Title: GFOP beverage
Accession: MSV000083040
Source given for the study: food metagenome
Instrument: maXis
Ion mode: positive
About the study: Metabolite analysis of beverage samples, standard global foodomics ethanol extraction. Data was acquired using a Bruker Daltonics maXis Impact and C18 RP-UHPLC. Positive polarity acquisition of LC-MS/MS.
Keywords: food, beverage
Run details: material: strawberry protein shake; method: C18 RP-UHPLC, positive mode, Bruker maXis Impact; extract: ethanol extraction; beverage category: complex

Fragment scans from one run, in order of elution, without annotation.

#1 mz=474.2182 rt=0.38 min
86.0974 39
127.0390 5
132.1019 100
133.1055 11
158.0918 4

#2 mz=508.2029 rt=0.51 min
120.0808 92
121.0821 7
149.0610 8
166.0863 100
167.0892 11

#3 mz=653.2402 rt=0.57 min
136.0759 20
165.0554 29
182.0815 69
183.0855 7
248.0921 8
294.0987 13
311.1242 100
312.1271 16

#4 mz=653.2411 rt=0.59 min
136.0755 14
165.0554 26
182.0811 70
183.0838 5
248.0902 7
294.0990 10
311.1243 100
312.1281 16

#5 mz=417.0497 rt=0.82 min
164.9860 68
182.9965 100
183.9996 4
201.0075 93
202.0116 13
219.0174 56
220.0243 5
291.0180 13
309.0266 31
310.0257 4
327.0344 5

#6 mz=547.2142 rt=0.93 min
146.0591 10
159.0928 4
188.0705 100
189.0735 13
205.0971 23
206.1017 4

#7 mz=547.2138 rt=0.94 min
146.0610 10
188.0704 100
189.0753 10
205.0974 23

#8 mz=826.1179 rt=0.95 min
188.0703 24
205.0971 13
622.0296 100
623.0322 15

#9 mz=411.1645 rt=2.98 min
98.9765 5
110.0716 8
120.0792 6
159.0881 6
203.0514 47
231.1014 9
411.1646 100

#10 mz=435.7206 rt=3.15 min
120.0813 20
129.1023 7
136.0748 13
223.1094 14
271.0601 100
272.0638 18

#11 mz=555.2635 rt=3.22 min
86.0977 9
112.0873 6
181.0993 6
187.1405 7
197.0925 5
215.1024 7
282.1785 4
310.1743 4
329.1967 11
457.2580 13
458.2541 4
462.2066 4
517.7454 4
526.7506 7
533.2534 6
533.7544 4
546.2573 5
546.7529 5
555.2640 100

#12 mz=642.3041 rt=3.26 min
129.1027 8
132.1033 8
136.0755 20
178.0867 10
217.0821 4
223.1080 100
224.1108 12
230.1493 6
233.1506 18
251.1027 8
327.2063 6
359.1955 4
387.1871 6
401.1840 6
442.7064 10
456.2465 7
517.2576 30
517.7579 16
585.2829 7

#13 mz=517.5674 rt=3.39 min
70.0680 6
88.0404 9
110.0714 27
119.0471 6
120.0799 9
129.1021 6
136.0759 100
137.0766 13
167.0937 10
175.1161 7
185.0564 6
189.1245 8
195.0875 22
203.0676 10
207.1403 10
217.0842 7
229.1327 7
231.0617 7
233.1284 16
234.0979 15
251.1015 6
252.1091 39
271.2129 7
278.1502 8
299.2080 7
303.1434 10
304.1550 6
337.2005 25
365.1941 14
366.1942 6
409.2247 19
418.2134 8
435.2348 12
436.2342 17
506.2705 49
507.2774 15

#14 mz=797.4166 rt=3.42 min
155.0820 12
183.1501 16
202.0829 15
211.1442 14
214.1198 11
259.1045 16
268.1669 19
310.2142 14
337.1875 10
339.2402 13
355.1966 13
356.1577 13
367.2342 11
424.2244 25
436.2597 13
441.2458 37
452.2144 22
454.2650 22
469.2416 45
470.2425 11
481.2800 17
523.2892 14
539.3224 13
540.3145 33
541.3191 10
550.2971 21
551.2847 42
552.2867 12
568.3102 100
569.3094 26
648.3012 12
665.3274 33
666.3274 14
682.3525 44
683.3555 22
797.4153 73

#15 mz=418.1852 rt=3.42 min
70.0696 7
86.1007 5
102.0910 13
110.0733 7
115.0407 7
120.0796 6
123.1160 17
137.0590 10
143.1192 6
145.0511 36
146.0516 6
159.0643 9
202.1085 100
203.1110 14
216.1224 47
228.1252 7
240.1002 8
249.1045 10
259.1289 4
272.1130 6
290.1357 12
296.1337 5
303.1448 9
310.1479 10
312.1496 5
316.1450 14
325.1521 25
325.6555 8
338.1445 4
361.1485 18
363.1379 5
369.6588 19
370.1578 7
416.2231 14

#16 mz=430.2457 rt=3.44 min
72.0825 6
86.0979 13
104.0525 5
104.1087 21
120.0792 8
125.0016 9
125.0943 6
129.1041 8
130.0465 5
175.1193 7
183.1436 5
184.0732 100
185.0768 6
187.1085 5
215.0683 6
245.1372 6
260.1042 5
271.0595 89
272.0646 14
410.1907 6
428.2073 15

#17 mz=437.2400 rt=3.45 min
86.0979 13
119.0550 6
120.0823 18
127.0411 6
129.1029 13
136.0778 4
139.0389 11
147.0778 7
151.0397 5
175.1196 5
191.1185 10
217.0798 4
217.1343 6
219.1306 5
226.1165 4
245.0826 6
255.0590 8
257.0777 5
271.0530 7
273.0749 8
277.0469 20
359.1728 7
437.2369 100

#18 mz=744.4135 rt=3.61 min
86.0971 9
110.0697 4
129.1004 4
183.1515 9
185.0894 9
187.1072 4
201.1217 5
211.1454 9
217.0833 9
229.1190 10
282.1818 13
296.1252 13
298.1825 8
300.1928 8
314.1347 32
315.1407 8
316.1565 10
342.2002 4
385.2048 14
409.2053 6
413.2038 40
413.2761 4
414.2109 8
427.2184 31
428.2213 8
429.2364 6
498.2893 27
499.2917 12
526.2903 45
527.2914 17
528.3016 7
611.3735 6
631.3316 19
639.3730 20
640.3821 5
744.4142 100

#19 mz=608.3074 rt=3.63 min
86.0987 8
102.0562 20
110.0718 100
114.0552 8
129.1011 10
136.0755 19
155.0921 9
166.0623 8
175.1203 12
181.0520 7
181.0970 10
183.1498 12
226.1174 8
243.0972 24
249.0972 8
251.1501 7
266.1252 9
271.1761 8
273.1331 14
292.1300 7
301.1324 14
303.0514 24
368.2269 14
380.1932 8
385.2579 20
407.2245 7
407.7210 10
411.1792 12
429.1840 7
493.2430 21
519.7809 13
548.3212 21
549.3231 11
575.2964 6
602.3029 7
608.3074 23

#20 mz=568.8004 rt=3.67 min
86.0961 8
110.0716 12
145.0286 24
157.1334 14
177.0549 100
178.0578 11
181.0505 11
199.1087 8
207.0660 8
227.1038 11
239.1142 7
257.1274 8
356.1435 14
368.1572 4
455.2157 13
467.7372 4
476.7443 18
477.2429 10
477.7427 4
498.2680 6

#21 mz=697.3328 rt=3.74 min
86.0976 72
102.0555 19
120.0829 21
129.1063 18
147.0755 19
173.1286 100
175.0737 18
183.1122 71
189.0882 50
201.1244 86
217.0838 46
217.1351 35
227.0664 18
245.0753 30
245.1257 25
252.1375 18
262.1497 23
270.1462 35
286.1041 25
312.1577 18
314.0941 18
332.1120 46
359.1708 34
367.2040 47
375.2352 28
417.1949 18
419.1379 24
472.2528 20
489.2744 39
530.1767 16
532.2148 17
548.1827 46
597.2675 16
636.3506 26
646.3719 16
697.3328 66

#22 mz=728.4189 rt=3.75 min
86.0990 5
136.0805 4
157.0972 6
183.1467 12
185.0914 9
185.1672 4
203.1399 7
211.1429 20
217.0821 8
296.1248 22
298.1782 12
314.1361 49
316.1474 15
385.2093 13
399.2256 8
409.2072 7
410.2118 5
411.2141 4
413.2021 52
414.2088 9
417.1152 6
427.2194 52
428.2214 12
498.2929 32
499.2974 9
526.2879 74
527.2903 20
528.2911 4
611.3801 9
615.3320 20
616.3367 6
622.0286 6
639.3718 20
640.3716 6
726.3798 4
728.4177 100

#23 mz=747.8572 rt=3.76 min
101.0722 4
142.1232 5
175.0696 5
187.1443 100
188.1480 9
215.1392 26
216.1420 5
262.1490 5
286.1043 6
302.1703 8
419.1428 4
489.2769 5
640.7905 5
733.3981 26
734.4013 14
747.8596 8

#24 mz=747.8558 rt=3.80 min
86.0968 4
187.1449 100
188.1467 15
215.1389 27
255.0623 6
262.1498 5
284.1595 5
286.1033 6
302.1719 7
375.2327 5
419.1392 6
489.2753 4
733.3966 34
734.4026 9
747.8638 7

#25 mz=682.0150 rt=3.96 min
86.0978 69
120.0823 6
175.1192 26
189.0911 10
199.0694 10
199.1806 100
200.1825 13
201.1234 10
202.0835 10
216.0970 8
217.0822 10
227.1764 31
229.1178 10
285.0749 8
285.1163 10
303.1305 7
313.1093 6
330.1665 6
331.1249 8
342.2029 15
344.1876 19
357.1803 8
372.1466 6
400.1440 15
411.2499 22
418.1578 7
428.2737 11
513.2308 9
531.2586 6
542.2780 9
579.2970 10
579.7943 8
643.8165 13
644.3165 10
644.8226 7
670.3448 8

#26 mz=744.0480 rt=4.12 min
72.0825 11
86.0975 82
159.1123 37
169.0968 16
173.1283 59
175.1190 37
187.1075 78
199.1805 35
201.1233 44
217.0817 12
227.1747 15
229.1175 17
282.1809 100
283.1855 19
300.1908 43
344.1901 19
400.1480 16
411.2465 28
418.1561 15
428.2736 17
579.2951 21
579.7955 12
643.8174 13
644.3211 15
670.3430 13
687.3716 44
688.3751 16
700.3602 14
744.0488 11

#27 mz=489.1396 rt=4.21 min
120.0809 10
285.0757 100
286.0783 21

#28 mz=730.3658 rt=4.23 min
86.0979 18
120.0811 100
121.0843 8
173.1284 11
189.0870 8
199.0700 26
201.1227 16
217.0825 24
219.1340 8
233.1660 15
235.1070 6
261.1586 13
267.1494 17
295.1448 11
296.1966 14
300.1336 6
314.2066 14
318.1443 9
328.1305 7
346.1393 61
347.1448 11
354.2158 8
364.1505 50
365.1525 7
371.2390 23
382.1771 8
465.2095 7
483.2226 17
485.2832 8
493.2068 8
511.2169 23
512.2200 7
596.3116 9
613.3409 15
624.3018 9
728.3682 32

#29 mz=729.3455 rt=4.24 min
86.0980 28
120.0806 100
121.0856 7
173.1280 18
181.0605 7
183.1128 7
189.0845 8
199.0726 17
201.1236 31
217.0824 27
233.1633 16
235.1082 9
261.1597 15
267.1494 15
295.1444 13
296.1962 26
300.1330 7
314.2094 15
318.1461 8
328.1273 7
346.1391 65
347.1402 9
354.2130 10
364.1486 48
365.1510 11
371.2393 24
429.2377 7
465.2156 8
483.2226 17
485.2813 18
493.2076 12
511.2177 22
596.3094 16
613.3409 19
614.3444 7
624.2994 11

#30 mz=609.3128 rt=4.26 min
86.0976 16
120.0807 9
129.1008 5
143.1178 100
144.1212 10
145.0278 16
171.1128 26
177.0542 90
178.0560 10
181.0502 15
185.0562 6
187.1443 6
217.0821 13
229.1203 5
245.0769 23
271.1768 11
284.1612 6
285.0908 5
286.1403 23
300.1170 5
328.1113 14
346.1237 11
387.1891 6
407.2067 5
413.2042 5
415.1843 8
419.2422 5
424.1686 6
476.2276 15
498.2157 6
516.2350 5
520.2911 17
521.2922 6
589.3107 71
590.3157 20
591.3176 6

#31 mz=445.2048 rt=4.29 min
86.0970 1
201.0344 2
313.1601 2
333.0799 32
334.0835 5
335.0944 3
347.1394 2
445.2052 100

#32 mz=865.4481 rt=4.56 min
226.1199 4
323.1700 4
373.1727 18
470.2249 100
471.2276 24

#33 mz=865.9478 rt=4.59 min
129.1022 5
136.0778 6
226.1224 5
258.1058 5
259.0951 6
276.1319 5
341.1827 5
359.1907 9
373.1740 23
470.2252 100
471.2278 27
472.2339 7
865.9401 5

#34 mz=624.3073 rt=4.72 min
477.9900 5
540.0065 12
622.0291 100

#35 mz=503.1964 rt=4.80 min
97.0284 5
121.1007 8
127.0389 7
133.1004 6
145.0485 5
147.1159 9
158.9978 8
159.1185 5
191.0390 11
200.0431 8
219.0185 12
237.0260 6
243.0156 9
255.2100 9
261.0273 13
263.0591 27
272.0660 25
279.0374 24
303.0414 6
321.0489 9
350.1511 5
357.1738 5
363.0598 8
381.0703 7
399.1703 19
399.6670 7
408.1703 5
417.1968 9
422.1707 100
422.6713 49
423.1754 14
431.1757 6
435.2045 11
453.2134 5
477.2183 7
503.1980 13

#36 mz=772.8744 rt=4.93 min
120.0807 100
121.0850 11
186.0881 31
199.0722 21
217.0808 19
217.1345 13
227.1035 20
228.1327 18
243.1053 12
245.1271 11
267.1508 29
299.1736 52
300.1730 11
302.1483 11
312.1313 12
330.1413 17
346.1394 53
356.1454 18
364.1518 43
365.1533 14
374.1700 22
384.1873 17
398.2033 14
401.2142 28
425.2202 11
444.2395 26
455.2202 13
483.2264 12
493.2074 12
511.2173 19
514.2969 21
517.7672 15
518.2753 13
643.3443 12
727.8858 23
728.3852 31

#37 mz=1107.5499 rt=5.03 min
136.0785 5
141.0177 20
145.0508 14
159.0288 11
159.0910 11
163.0600 27
177.0391 8
189.1625 6
207.1746 5
301.1186 5
318.1789 6
321.0780 8
381.3123 8
403.3375 6
409.3483 7
419.1945 10
421.3478 62
422.3495 22
423.3624 15
439.3574 100
440.3606 28
441.3651 8
457.3684 37
458.3702 13
535.3796 5
542.2360 6
553.3845 6
560.2453 8
571.4008 11
587.2615 7
589.4126 7
597.3795 11
605.2783 5
615.3926 9
616.3889 7
958.4119 8

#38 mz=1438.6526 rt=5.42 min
109.0288 27
127.0385 7
145.0508 5
163.0599 9
169.0495 100
170.0534 7
211.0604 7
271.0821 22
331.1024 82
332.1051 11
421.3447 14
422.3481 4
439.3586 23
440.3594 6
457.3681 19
458.3700 8
615.3885 5
981.4990 7
982.5062 5

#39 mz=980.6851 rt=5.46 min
120.0840 100
274.1355 90
361.0378 59
507.1312 58
976.4335 30
976.6923 35
980.6888 71

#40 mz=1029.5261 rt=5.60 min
129.0527 16
141.0168 11
147.0665 11
159.0277 8
163.0593 8
189.1660 8
201.1655 7
203.1801 9
215.1846 5
217.1974 9
231.0529 8
249.0632 10
305.0852 7
405.3506 18
406.3665 6
421.3504 9
423.3628 100
424.3623 30
439.3595 15
527.3695 7
581.3803 6
582.3862 6
599.3934 11
